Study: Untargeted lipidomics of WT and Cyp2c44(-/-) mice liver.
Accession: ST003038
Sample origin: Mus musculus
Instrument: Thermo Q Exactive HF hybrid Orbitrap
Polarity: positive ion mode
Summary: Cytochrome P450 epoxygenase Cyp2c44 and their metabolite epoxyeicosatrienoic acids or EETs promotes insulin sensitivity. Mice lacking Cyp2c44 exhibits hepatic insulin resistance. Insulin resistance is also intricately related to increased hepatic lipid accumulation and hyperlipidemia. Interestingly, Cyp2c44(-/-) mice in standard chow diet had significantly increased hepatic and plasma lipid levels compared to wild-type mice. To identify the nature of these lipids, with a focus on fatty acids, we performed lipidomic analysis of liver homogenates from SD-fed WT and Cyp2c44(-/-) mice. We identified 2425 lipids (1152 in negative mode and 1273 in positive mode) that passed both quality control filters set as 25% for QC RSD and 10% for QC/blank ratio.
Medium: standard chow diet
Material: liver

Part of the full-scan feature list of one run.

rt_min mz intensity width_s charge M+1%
6.68 508.413 6.5e6 4 1 31
6.68 480.404 5.4e6 5 1 30
6.68 435.419 3.3e6 5 1 33
6.68 453.430 2.6e6 4 - -
6.68 412.451 1.8e6 3 - -
6.68 844.575 1.6e6 8 1 49
6.68 335.271 1.5e6 12 - -
6.68 892.533 1.3e6 7 1 52
6.70 530.393 2.9e6 4 1 30
6.71 536.407 3.9e6 4 1 29
6.71 842.494 3.6e6 4 - -
6.71 528.462 3.0e6 10 1 33
6.71 876.538 2.5e6 8 1 41
6.71 558.390 2.1e6 4 - -
6.71 732.417 1.7e6 4 - -
6.71 518.321 1.2e6 5 - -
6.71 493.313 1.0e6 5 - -
6.73 646.409 3.2e6 3 - -
6.73 479.334 1.9e6 4 - -
6.73 820.511 1.8e6 10 1 51
6.73 834.529 1.4e6 9 1 54
6.73 668.392 1.3e6 4 - -
6.73 564.404 1.3e6 4 - -
6.73 776.546 1.0e6 5 - -
6.73 324.290 1.0e6 5 - -
6.73 734.463 9.9e5 4 - -
6.74 678.472 4.0e6 5 1 37
6.74 474.379 2.4e6 6 1 31
6.74 568.494 1.8e6 18 1 35
6.74 419.352 1.6e6 4 - -
6.76 628.196 8.0e6 4 1 56
6.76 517.367 6.7e6 4 1 32
6.76 438.334 1.8e6 4 - -
6.76 500.394 1.0e6 11 - -
6.78 468.441 7.2e6 7 1 31
6.78 318.191 2.5e6 71 - -
6.78 714.473 2.2e6 4 - -
6.78 480.441 2.2e6 5 - -
6.78 362.217 2.1e6 79 - -
6.78 570.437 2.1e6 9 - -
6.78 262.165 1.1e6 33 - -
6.80 393.373 9.7e6 5 1 29
6.80 565.365 8.2e6 5 1 34
6.80 458.347 2.2e6 14 1 29
6.80 581.339 1.5e6 4 - -
6.80 413.320 1.3e6 4 - -
6.81 543.382 9.9e6 4 1 36
6.81 762.493 3.6e6 4 - -
6.81 766.504 2.1e6 5 - -
6.83 486.451 5.1e6 11 1 35
6.83 426.358 4.6e6 4 1 29
6.83 494.420 3.2e6 5 - -
6.83 508.483 2.5e6 6 1 31
6.83 391.321 1.6e6 4 - -
6.84 468.404 7.1e6 5 1 31
6.84 424.415 6.3e6 5 1 31
6.84 818.555 3.8e6 4 - -
6.84 716.488 9.8e5 7 1 41
6.86 409.331 4.7e6 5 - -
6.86 288.181 1.1e6 31 - -
6.86 538.482 1.1e6 15 - -
6.88 708.518 3.7e6 4 - -
6.88 494.397 2.8e6 5 1 29
6.88 214.090 1.0e6 31 - -
6.90 384.395 2.6e6 18 1 25
6.90 423.383 2.6e6 5 1 29
6.90 730.497 1.3e6 4 - -
6.91 870.551 9.6e6 5 1 51
6.91 574.385 9.2e6 3 1 35
6.91 860.543 7.5e6 4 1 53
6.91 828.542 5.6e6 5 1 47
6.91 591.382 4.0e6 4 - -
6.91 892.534 3.0e6 4 - -
6.91 728.485 2.6e6 4 - -
6.91 569.399 1.9e6 4 - -
6.91 578.419 1.8e6 4 - -
6.91 876.534 1.3e6 5 - -
6.91 451.303 1.1e6 3 - -
6.91 463.303 1.1e6 8 - -
6.92 508.436 8.1e6 3 1 31
6.92 648.442 8.1e6 3 1 37
6.92 603.381 2.8e6 3 - -
6.92 410.410 1.3e6 17 - -
6.94 472.363 2.5e6 5 1 28
6.94 776.509 2.4e6 4 - -
6.95 284.295 8.9e6 4 - -
6.95 465.430 4.9e6 5 1 30
6.95 463.414 3.3e6 8 1 35
6.95 662.573 1.1e6 32 - -
6.95 527.486 1.1e6 23 - -
6.97 529.344 3.6e6 3 - -
6.98 447.287 1.0e7 3 1 29
6.98 217.018 1.3e6 6 - -
6.99 455.334 1.0e7 4 1 27
6.99 425.326 8.7e6 4 1 28
6.99 463.282 5.1e6 3 - -
6.99 500.431 5.0e6 6 1 33
6.99 354.336 4.9e6 4 1 22
6.99 447.380 3.9e6 6 1 31
6.99 487.411 2.3e6 5 - -
